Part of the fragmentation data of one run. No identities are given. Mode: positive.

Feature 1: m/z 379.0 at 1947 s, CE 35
310.0:33 311.0:100

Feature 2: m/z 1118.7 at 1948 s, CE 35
615.2:56 722.6:79 954.3:80 994.6:90 1077.5:100 1082.8:73

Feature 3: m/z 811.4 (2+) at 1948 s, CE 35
666.1:21 667.0:5 680.1:68 681.0:12 722.7:23 736.4:80 737.0:100 788.3:26 789.1:5 793.1:9 801.7:8 1065.5:8 1066.4:8 1164.6:24 1165.6:18 1166.7:6 1221.7:11 1222.6:8

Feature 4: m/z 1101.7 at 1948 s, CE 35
339.2:5 485.3:20 486.3:6 504.4:5 514.4:3 536.2:3 607.3:8 647.3:33 665.3:100 745.3:3 834.4:3 891.4:8 892.4:4 970.4:7 988.5:3 1043.5:18 1073.5:2 1083.6:30

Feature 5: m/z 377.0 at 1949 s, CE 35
308.1:37 309.0:100

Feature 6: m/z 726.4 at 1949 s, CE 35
458.9:13 465.4:10 524.3:16 557.0:8 587.4:9 608.2:9 609.3:100 613.3:16 624.1:11 652.9:18 667.5:16 669.0:27 680.2:13 698.4:11 702.5:10 707.2:8 708.2:23 714.8:26

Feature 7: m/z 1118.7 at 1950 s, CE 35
663.3:61 664.8:35 681.4:56 744.4:100 876.7:50

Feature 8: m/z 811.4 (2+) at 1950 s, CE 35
666.3:14 680.1:45 680.9:11 722.8:12 727.7:5 736.6:100 737.5:25 788.2:21 789.1:6 793.5:10 801.8:6 1065.5:6 1066.5:6 1164.6:14 1165.6:12 1166.6:6 1221.6:5 1222.6:5

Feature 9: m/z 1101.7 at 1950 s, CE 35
339.2:5 372.3:3 485.3:18 486.3:8 504.3:6 598.3:3 607.4:11 632.3:4 647.3:27 665.2:100 745.2:3 891.3:9 892.5:7 970.3:4 988.6:4 1043.5:18 1073.5:5 1083.7:32

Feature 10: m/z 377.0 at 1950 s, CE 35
308.0:32 309.0:100

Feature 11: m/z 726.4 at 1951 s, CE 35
331.2:49 402.1:47 449.4:41 497.2:46 527.3:93 562.2:30 566.2:26 600.6:50 608.3:66 609.4:100 627.6:86 650.1:46 666.3:34 681.4:22 696.9:52 703.0:60 707.2:60 708.6:66

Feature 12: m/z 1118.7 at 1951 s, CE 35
504.5:11 635.9:18 682.6:15 729.3:46 800.4:9 996.3:17 1054.8:21 1089.5:100 1100.7:48

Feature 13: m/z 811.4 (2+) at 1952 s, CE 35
665.8:5 666.5:11 679.8:23 680.5:40 722.8:8 727.7:5 736.7:100 737.5:16 787.8:7 788.6:15 793.3:7 794.0:7 1065.5:8 1066.5:6 1164.6:14 1165.6:12 1221.5:4 1222.5:6

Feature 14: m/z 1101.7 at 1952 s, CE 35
339.2:7 357.2:3 391.2:4 485.2:15 486.2:4 504.2:6 536.3:3 607.3:9 632.2:3 647.4:28 665.4:100 891.3:6 892.3:7 970.6:7 988.5:5 1043.5:21 1073.6:3 1083.6:31

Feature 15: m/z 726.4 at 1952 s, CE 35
313.3:6 396.4:9 413.1:6 437.3:9 444.3:8 541.2:13 597.3:17 607.3:9 608.4:27 609.3:100 610.5:6 627.6:28 628.2:16 669.6:10 671.1:14 685.6:17 707.1:33 707.7:5

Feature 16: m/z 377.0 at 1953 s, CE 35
308.0:31 309.0:100

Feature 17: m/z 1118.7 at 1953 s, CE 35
368.3:21 694.4:19 701.4:21 739.4:28 749.3:57 758.1:98 779.2:24 794.5:46 888.4:98 1000.8:100 1083.6:31

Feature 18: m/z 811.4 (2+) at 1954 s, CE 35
666.3:17 679.8:20 680.5:39 722.7:12 736.7:100 737.5:19 788.3:21 789.1:6 793.6:10 801.8:5 995.5:3 1065.5:5 1066.4:6 1164.5:10 1165.5:14 1166.6:5 1221.7:6 1222.6:5

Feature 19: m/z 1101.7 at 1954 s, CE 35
339.2:5 372.4:3 485.3:14 486.3:6 504.2:5 536.2:3 598.4:4 607.3:9 647.3:24 665.2:100 745.2:3 834.3:4 891.4:7 892.3:8 970.4:5 988.6:5 1043.5:15 1083.6:25

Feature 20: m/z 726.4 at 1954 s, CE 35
349.1:8 432.4:11 457.0:9 471.1:15 487.4:13 489.8:12 494.1:12 515.6:25 554.4:11 579.7:18 608.2:100 609.5:98 627.4:8 628.6:29 670.2:15 677.9:12 685.4:29 708.3:25

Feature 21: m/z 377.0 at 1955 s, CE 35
308.2:39 309.0:100

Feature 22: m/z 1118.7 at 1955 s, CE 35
579.6:22 628.2:45 682.0:100 892.5:20 956.8:37 971.6:70

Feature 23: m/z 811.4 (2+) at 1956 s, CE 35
666.4:10 680.2:59 681.1:13 722.7:15 723.7:5 728.0:6 736.3:39 737.0:100 788.2:20 789.0:9 794.0:9 1065.5:7 1066.5:8 1164.5:18 1165.6:15 1166.7:5 1221.6:7 1222.5:7

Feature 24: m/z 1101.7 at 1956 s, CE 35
339.3:4 485.3:16 486.2:10 504.2:4 598.5:4 607.2:12 637.4:4 647.4:31 664.7:6 665.4:100 745.3:5 891.3:10 892.2:6 970.6:6 988.5:6 1043.4:18 1073.5:3 1083.6:31

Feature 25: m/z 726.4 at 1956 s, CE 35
273.3:25 348.3:16 366.2:30 468.8:28 541.1:14 563.1:13 596.2:11 608.6:100 609.3:69 613.3:15 623.0:13 679.5:40 680.1:12 682.1:26 685.4:67 694.1:14 707.8:46 708.6:40

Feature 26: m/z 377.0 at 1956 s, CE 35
308.0:33 309.0:100

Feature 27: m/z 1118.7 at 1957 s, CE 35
375.9:21 486.3:17 810.4:47 818.3:31 956.2:92 1020.3:29 1090.6:100 1100.4:78

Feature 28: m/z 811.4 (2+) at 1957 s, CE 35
666.1:11 667.0:5 680.1:47 681.0:11 722.7:11 728.1:4 736.7:100 737.5:14 787.9:8 788.5:17 793.3:7 794.1:5 802.1:4 1065.5:7 1164.6:13 1165.6:13 1221.6:5 1222.6:5

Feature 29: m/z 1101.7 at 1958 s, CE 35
339.2:5 485.3:17 486.3:7 504.3:4 598.4:4 607.4:9 632.2:3 647.3:27 664.8:12 665.4:100 745.3:3 834.3:3 891.5:7 892.4:8 970.4:7 988.5:5 1043.4:22 1083.6:33

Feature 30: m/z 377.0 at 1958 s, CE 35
308.0:31 309.0:100
